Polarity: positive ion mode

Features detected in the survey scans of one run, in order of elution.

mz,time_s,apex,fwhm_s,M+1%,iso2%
386.169,164,5.5e3,2,-,-
447.568,165,3.7e4,2,70,-
414.218,165,2.2e4,2,-,-
620.321,165,1.4e4,2,64,-
670.843,165,1.2e4,2,69,-
460.213,165,7.9e3,2,44,-
426.534,165,7.8e3,2,68,-
414.550,165,7.2e3,2,-,-
538.781,165,2.0e4,2,-,-
538.531,165,1.7e4,2,78,-
400.918,165,6.8e3,1,-,-
415.253,165,2.3e4,2,-,-
365.866,165,1.5e4,2,60,-
548.291,165,1.2e4,2,53,-
453.207,165,7.7e3,2,-,-
539.281,165,6.2e3,2,-,-
236.999,165,5.9e3,12,-,-
343.540,166,3.6e4,2,58,-
263.138,166,2.2e4,2,-,-
599.389,166,1.7e4,2,38,-
384.873,166,1.4e4,2,56,-
514.802,166,1.3e4,2,63,-
525.871,166,1.2e4,3,-,-
418.555,166,9.6e3,2,59,-
300.198,166,8.6e3,2,-,-
360.238,166,7.2e3,2,-,-
576.803,166,6.8e3,2,72,-
657.082,166,1.0e4,2,43,-
526.268,166,8.3e3,1,-,-
456.231,166,7.7e3,3,50,-
525.666,166,1.1e4,2,-,-
526.068,166,1.1e4,2,-,-
343.129,166,1.1e4,2,-,-
456.486,166,7.0e3,3,-,-
657.326,166,6.3e3,2,-,-
507.936,166,5.3e3,2,103,-
583.316,167,1.5e4,2,74,-
255.945,167,1.3e4,9,-,-
425.715,167,1.3e4,2,48,-
793.438,167,9.5e3,2,-,-
437.993,167,9.5e3,2,-,-
495.765,167,8.6e3,2,-,-
437.736,167,8.3e3,2,-,-
544.627,167,7.2e3,2,93,-
680.358,167,6.9e3,2,-,-
492.653,167,5.7e3,2,-,-
416.702,167,5.2e3,2,-,-
106.087,167,9.6e3,2,-,-
277.805,167,9.1e3,2,-,-
290.945,167,6.3e3,76,-,-
455.578,167,5.5e3,2,-,-
442.925,167,2.5e4,3,-,-
663.882,167,1.1e4,3,-,-
664.392,167,8.0e3,2,46,-
657.835,167,6.7e3,3,31,-
328.221,167,6.2e3,3,-,-
451.212,168,6.8e3,2,-,-
446.261,168,5.4e3,3,-,-
609.816,168,1.2e4,2,76,-
347.176,168,9.9e3,2,56,-
406.880,168,8.5e3,2,-,-
400.878,168,6.6e3,2,71,-
447.596,168,6.6e3,3,72,-
423.233,168,6.1e3,3,-,-
250.605,168,5.6e3,2,-,-
443.268,168,2.0e4,3,61,-
314.069,168,1.8e4,2,13,-
462.256,168,1.7e4,2,-,-
272.933,168,7.8e3,3,-,-
530.757,168,6.2e3,2,84,-
472.777,168,5.8e3,2,-,-
575.309,168,4.9e3,2,-,-
590.955,169,2.9e4,2,98,-
443.723,169,2.7e4,2,-,-
434.735,169,1.6e4,3,-,-
398.704,169,1.6e4,2,43,-
443.967,169,1.4e4,2,-,-
585.631,169,1.4e4,2,114,-
598.279,169,7.8e3,2,105,-
603.599,169,7.5e3,2,109,-
469.260,169,3.8e4,2,52,-
443.473,169,2.9e4,3,-,-
866.950,169,2.4e4,2,97,-
521.782,169,2.1e4,2,20,-
593.315,169,1.3e4,2,53,-
519.783,169,1.3e4,3,62,-
548.283,169,1.2e4,2,30,-
430.233,169,9.7e3,3,-,-
434.985,169,6.3e3,2,-,-
453.207,169,5.5e3,2,-,-
695.035,169,5.5e3,2,166,-
772.414,169,5.5e3,3,41,-
561.331,170,1.3e4,2,-,-
395.877,170,6.3e3,3,-,-
643.830,170,6.8e3,2,75,-
300.137,170,6.3e3,1,-,-
493.278,170,6.3e3,2,-,-
424.159,170,5.8e3,2,-,-
498.945,170,2.3e4,2,77,-
459.278,170,1.3e4,2,22,-
747.912,170,1.1e4,2,36,-
511.593,170,6.5e3,2,89,-
497.239,170,5.6e3,2,-,-
235.181,171,3.1e4,2,16,-
585.811,171,6.3e3,2,-,-
441.270,171,5.9e3,2,-,-
299.494,171,5.7e3,3,-,-
447.233,171,5.4e3,3,-,-
307.483,171,3.2e4,3,24,-
451.742,171,2.4e4,2,49,-
451.994,171,2.2e4,2,-,-
601.988,171,2.2e4,2,99,-
431.999,171,1.5e4,3,21,-
461.203,171,1.2e4,2,-,-
156.041,171,9.5e3,89,-,-
597.993,171,8.1e3,3,30,-
376.561,171,7.5e3,1,-,-
308.483,171,7.3e3,3,-,-
539.789,171,7.0e3,3,-,-
447.240,171,6.0e3,3,-,-
447.492,171,5.7e3,2,-,-
461.482,171,5.5e3,2,-,-
452.499,171,5.4e3,2,-,-
564.336,171,5.3e3,2,-,-
554.265,172,1.3e4,2,85,-
565.603,172,7.2e3,3,85,-
541.751,172,7.2e3,2,68,-
645.333,172,6.5e3,3,59,-
629.849,172,1.3e4,2,68,-
432.783,172,1.2e4,2,46,-
500.191,172,1.1e4,2,37,-
498.232,172,9.6e3,2,-,-
279.092,172,9.4e3,25,-,-
481.221,172,8.7e3,2,-,-
565.612,172,8.6e3,3,71,-
333.798,172,8.1e3,2,-,-
465.252,172,8.0e3,2,-,-
118.065,172,7.6e3,25,-,-
479.239,172,3.8e4,2,-,-
478.988,172,3.3e4,2,58,-
454.242,172,2.9e4,2,77,-
638.315,172,2.0e4,2,103,-
804.369,172,1.1e4,3,101,-
501.606,172,1.0e4,2,-,-
479.739,172,9.2e3,2,-,-
961.426,172,8.8e3,2,-,-
488.728,172,7.6e3,2,-,-
680.856,172,7.3e3,3,83,-
650.960,172,7.1e3,2,89,-
488.476,172,6.9e3,2,57,-
593.312,172,6.3e3,3,-,-
412.428,172,6.1e3,2,-,-
645.648,172,5.8e3,1,96,-
383.391,172,5.3e3,2,-,-
416.230,172,5.3e3,3,-,-
495.238,172,5.0e3,1,-,-
536.581,173,3.6e4,2,91,-
521.808,173,1.5e4,2,-,-
937.984,173,1.3e4,2,130,-
360.190,173,1.1e4,3,60,-
632.988,173,1.0e4,2,110,-
322.350,173,9.3e3,2,-,-
322.554,173,9.2e3,2,-,-
549.235,173,8.6e3,2,102,-
465.002,173,8.2e3,3,-,-
796.379,173,8.2e3,2,87,-
531.255,173,7.4e3,3,101,-
442.562,173,7.2e3,2,-,-
398.943,173,6.8e3,2,38,-
399.200,173,5.7e3,3,-,-
805.375,173,5.7e3,2,-,-
823.336,173,5.4e3,2,88,-
580.829,173,1.2e4,2,-,-
796.388,173,7.3e3,2,-,-
452.277,173,6.7e3,1,-,-
892.415,173,5.0e3,2,-,-
562.627,173,1.5e4,2,103,-
577.553,174,1.0e4,2,-,-
577.303,174,1.0e4,2,79,-
513.603,174,7.4e3,2,-,-
462.745,174,1.3e4,2,-,-
712.378,174,6.6e3,2,64,-
445.010,174,1.1e4,2,50,-
407.458,174,5.3e3,1,55,-
423.259,175,1.7e4,2,42,-
255.942,175,1.3e4,4,-,-
445.260,175,1.0e4,2,32,-
553.330,175,9.2e3,2,55,-
126.994,175,4.9e3,8,-,-
593.308,175,5.2e3,2,-,-
583.798,175,8.0e3,3,75,-
591.786,175,6.0e3,2,-,-
592.640,175,5.5e3,2,-,-
471.263,176,3.1e4,2,31,-
572.818,176,1.2e4,2,59,-
627.674,176,9.1e3,3,99,-
394.861,176,6.9e3,2,61,-
873.460,176,6.8e3,2,-,-
456.210,176,6.2e3,2,42,-
236.999,176,6.1e3,11,-,-
